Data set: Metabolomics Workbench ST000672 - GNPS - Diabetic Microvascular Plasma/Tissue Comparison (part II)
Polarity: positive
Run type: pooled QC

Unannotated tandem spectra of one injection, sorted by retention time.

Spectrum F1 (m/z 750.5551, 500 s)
high, 33-100% at m/z 750.550.
mid, 8-33% at m/z 88.114.
low, 0-8% at m/z 98.098; 102.125; 163.070; 184.078; 264.275; 361.270; 369.358; 425.326.

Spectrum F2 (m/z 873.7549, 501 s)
high, 33-100% at m/z 815.695.
mid, 8-33% at m/z 184.073.

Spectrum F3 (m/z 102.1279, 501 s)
high, 33-100% at m/z 60.048; 60.084; 102.130.
low, 0-8% at m/z 58.068; 74.098.

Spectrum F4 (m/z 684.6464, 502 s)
high, 33-100% at m/z 684.646.
mid, 8-33% at m/z 648.622; 666.634.
low, 0-8% at m/z 88.112; 280.271; 281.248; 282.281; 298.273; 300.303; 334.298; 368.393; 422.405; 630.589.

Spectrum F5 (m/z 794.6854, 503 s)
high, 33-100% at m/z 794.680.
mid, 8-33% at m/z 184.073; 264.267.
low, 0-8% at m/z 494.378; 521.376; 521.394; 614.601; 614.633; 632.648; 653.523; 735.557; 759.645; 792.074; 792.167.

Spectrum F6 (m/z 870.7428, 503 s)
high, 33-100% at m/z 812.612.
mid, 8-33% at m/z 184.072; 811.539; 837.684; 870.753.
low, 0-8% at m/z 783.576; 815.682; 838.672; 852.728; 867.934.

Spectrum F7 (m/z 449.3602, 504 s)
high, 33-100% at m/z 59.063; 419.340.
mid, 8-33% at m/z 410.328.
low, 0-8% at m/z 428.353.

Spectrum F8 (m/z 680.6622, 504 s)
high, 33-100% at m/z 680.663.
mid, 8-33% at m/z 59.063; 381.299; 383.314; 463.375; 491.409; 519.438; 663.454.
low, 0-8% at m/z 263.240; 264.267; 407.314; 409.333; 435.354; 437.361; 439.201; 493.418; 493.435; 495.263; 547.474; 551.330; 575.497; 575.515; 603.534; 604.603; 607.383; 645.544; 662.641; 663.573.

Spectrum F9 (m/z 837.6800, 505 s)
high, 33-100% at m/z 837.676.
mid, 8-33% at m/z 654.612; 778.605.

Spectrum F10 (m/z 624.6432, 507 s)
high, 33-100% at m/z 606.607.
mid, 8-33% at m/z 264.268; 265.271; 588.595.
low, 0-8% at m/z 266.275.

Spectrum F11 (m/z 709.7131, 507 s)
high, 33-100% at m/z 709.716.
mid, 8-33% at m/z 88.113; 604.596.
low, 0-8% at m/z 236.236; 264.264; 622.601; 622.629; 630.637; 707.456.

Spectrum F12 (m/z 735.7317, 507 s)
high, 33-100% at m/z 735.736.
mid, 8-33% at m/z 88.114; 184.073; 264.269; 630.617.
low, 0-8% at m/z 59.067; 185.077; 282.281; 369.348; 612.596; 618.624; 636.623; 648.624; 657.515; 718.547.

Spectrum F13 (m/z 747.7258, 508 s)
high, 33-100% at m/z 630.614.
mid, 8-33% at m/z 184.075; 264.268; 369.354; 370.353; 612.605; 648.631; 747.726.
low, 0-8% at m/z 262.251.

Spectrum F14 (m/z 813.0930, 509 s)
high, 33-100% at m/z 184.073.
low, 0-8% at m/z 671.635.

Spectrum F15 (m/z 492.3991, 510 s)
high, 33-100% at m/z 102.128; 492.400.
mid, 8-33% at m/z 363.171; 475.299.
low, 0-8% at m/z 251.045; 419.222; 419.249.

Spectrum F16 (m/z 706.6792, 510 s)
high, 33-100% at m/z 706.680.
mid, 8-33% at m/z 59.063; 409.332; 489.395.
low, 0-8% at m/z 109.109; 184.072; 184.090; 185.077; 203.181; 262.246; 264.270; 339.291; 369.347; 383.312; 407.319; 411.354; 435.348; 461.378; 463.382; 491.407; 517.424; 519.441; 545.454; 545.475; 573.479; 589.614; 601.526; 607.602; 607.631; 629.547; 630.609; 630.641; 671.557; 688.561; 689.574; 704.344.

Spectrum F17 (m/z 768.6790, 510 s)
high, 33-100% at m/z 184.073; 768.682.
mid, 8-33% at m/z 88.114; 310.310; 361.270; 627.532.
low, 0-8% at m/z 309.296; 311.315; 545.453; 579.528; 709.512; 750.541.

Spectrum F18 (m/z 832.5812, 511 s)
high, 33-100% at m/z 832.574.
mid, 8-33% at m/z 184.072; 773.504.
low, 0-8% at m/z 185.079; 259.201; 369.347; 519.431; 521.425; 521.452; 528.346; 535.430; 535.453; 545.475; 549.484; 573.492; 597.476; 627.534; 647.597; 649.490; 649.506; 649.532; 774.616; 774.648; 789.555; 797.667; 815.652; 815.702; 830.017.

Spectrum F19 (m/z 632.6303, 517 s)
high, 33-100% at m/z 632.630.
mid, 8-33% at m/z 266.284; 614.618.
low, 0-8% at m/z 262.252; 263.254; 264.268; 268.298; 284.293; 366.370.

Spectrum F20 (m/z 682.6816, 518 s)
high, 33-100% at m/z 682.682.
mid, 8-33% at m/z 59.063; 264.269; 265.257; 383.314; 409.328; 411.352; 437.358; 439.372; 465.389; 493.420; 549.484; 577.510; 619.613; 619.640; 665.462.
low, 0-8% at m/z 369.346; 370.356; 385.334; 409.360; 465.413; 467.409; 495.429; 495.438; 497.270; 521.458; 553.339; 577.555; 609.396; 620.610; 637.634; 637.646; 647.555; 647.580; 664.644; 665.593.

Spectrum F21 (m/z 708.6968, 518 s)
high, 33-100% at m/z 708.691.
mid, 8-33% at m/z 59.063; 411.354; 463.379; 491.410; 548.478; 690.633.
low, 0-8% at m/z 121.100; 165.091; 386.344; 387.349; 410.328; 412.364; 428.363; 433.320; 434.330; 434.340; 435.331; 436.351; 465.383; 519.422; 519.448; 547.459; 549.474; 575.501; 593.547; 603.499; 603.547; 632.626; 645.610; 645.642; 663.447; 673.564; 673.589; 691.562; 691.589.

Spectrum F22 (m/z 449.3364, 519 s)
high, 33-100% at m/z 59.064; 449.338.
low, 0-8% at m/z 350.351; 410.332; 419.337; 419.355.

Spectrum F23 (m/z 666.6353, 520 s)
high, 33-100% at m/z 631.562; 648.628; 666.633.
mid, 8-33% at m/z 252.267; 264.269; 311.290; 369.351; 618.614; 630.620.
low, 0-8% at m/z 282.280; 339.288; 646.533.

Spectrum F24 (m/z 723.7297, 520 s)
high, 33-100% at m/z 88.114; 723.733.
mid, 8-33% at m/z 369.350; 370.354; 618.616.
low, 0-8% at m/z 161.131; 264.266; 301.215; 600.608; 624.624; 636.634; 663.451; 670.561; 688.578; 706.575.

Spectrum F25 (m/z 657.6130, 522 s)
high, 33-100% at m/z 384.317; 439.375; 440.381.
mid, 8-33% at m/z 383.313; 411.344; 412.350; 467.409; 468.411; 496.440.
low, 0-8% at m/z 495.440; 524.471.

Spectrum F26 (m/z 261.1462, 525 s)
high, 33-100% at m/z 98.975; 99.981; 141.003; 158.994.
mid, 8-33% at m/z 140.001; 141.046; 159.031; 160.034; 201.056; 201.069.
low, 0-8% at m/z 201.098.

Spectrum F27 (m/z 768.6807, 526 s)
high, 33-100% at m/z 768.679.
mid, 8-33% at m/z 88.113.
low, 0-8% at m/z 89.116; 184.074; 282.279; 310.309; 389.300; 467.371; 495.406; 579.530; 627.535; 766.222.

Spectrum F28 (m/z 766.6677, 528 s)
high, 33-100% at m/z 766.669.
mid, 8-33% at m/z 88.113.
low, 0-8% at m/z 102.128; 184.073.

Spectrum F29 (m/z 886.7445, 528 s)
high, 33-100% at m/z 851.707; 886.738.
mid, 8-33% at m/z 595.470.
low, 0-8% at m/z 571.472; 573.483; 575.499; 597.482; 833.704.

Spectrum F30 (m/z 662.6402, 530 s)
high, 33-100% at m/z 644.628; 662.638.
mid, 8-33% at m/z 262.253.
low, 0-8% at m/z 250.251; 264.270; 276.271; 280.259; 369.353; 626.633.

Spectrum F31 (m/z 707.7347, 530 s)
high, 33-100% at m/z 88.113; 524.473; 608.638; 630.523; 672.600; 707.725.
mid, 8-33% at m/z 184.073; 266.295; 268.305; 339.250; 368.338; 369.354; 429.371; 433.321; 467.411; 468.424; 523.479; 590.609; 608.604; 634.573; 648.530; 690.597.
low, 0-8% at m/z 149.138; 157.104; 185.077; 317.209; 367.331; 385.349; 386.337; 407.355; 467.447; 590.640; 620.640; 646.391.

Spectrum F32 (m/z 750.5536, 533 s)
high, 33-100% at m/z 633.635; 651.643; 750.555.
mid, 8-33% at m/z 264.269; 265.272; 615.623; 632.630.
low, 0-8% at m/z 88.113; 650.641.

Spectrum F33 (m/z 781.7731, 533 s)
high, 33-100% at m/z 132.139; 781.770.
mid, 8-33% at m/z 598.484; 722.481.
low, 0-8% at m/z 184.075; 576.509; 721.488; 722.520; 722.552.

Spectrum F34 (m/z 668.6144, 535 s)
high, 33-100% at m/z 633.578.
mid, 8-33% at m/z 339.287; 369.339; 668.621.

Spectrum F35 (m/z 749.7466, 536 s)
high, 33-100% at m/z 632.629.
mid, 8-33% at m/z 264.267; 614.624; 650.645; 749.744.
low, 0-8% at m/z 602.619.

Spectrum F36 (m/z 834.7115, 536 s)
high, 33-100% at m/z 184.074; 521.458; 523.466; 535.434; 537.449; 547.468; 561.448; 563.463; 589.478; 617.502; 775.531; 817.685.
mid, 8-33% at m/z 369.352; 444.409; 489.381; 515.419; 519.440; 549.490; 569.458; 575.496; 577.516; 591.502; 597.484; 623.503; 651.511; 651.545; 747.598; 774.497; 775.579; 799.673; 799.697.
low, 0-8% at m/z 549.472; 619.470; 629.556; 649.509; 774.608.

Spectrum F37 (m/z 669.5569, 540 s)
high, 33-100% at m/z 369.351; 669.557.
low, 0-8% at m/z 161.132; 301.212; 634.585.

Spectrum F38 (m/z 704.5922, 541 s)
high, 33-100% at m/z 369.349.
mid, 8-33% at m/z 184.073; 669.563; 686.551.
low, 0-8% at m/z 147.117; 185.079; 301.220; 367.340; 616.478; 686.630.

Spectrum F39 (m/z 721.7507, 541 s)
high, 33-100% at m/z 88.113; 721.753.
mid, 8-33% at m/z 59.063; 369.350; 370.354; 634.650; 686.612.
low, 0-8% at m/z 184.073; 317.211; 397.273; 424.387; 580.536; 616.625; 622.647; 686.550; 704.556; 704.585.

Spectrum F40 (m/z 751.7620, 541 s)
high, 33-100% at m/z 88.114; 751.764.
mid, 8-33% at m/z 634.646; 646.645; 652.655; 664.657.
low, 0-8% at m/z 278.282; 383.216; 628.638.
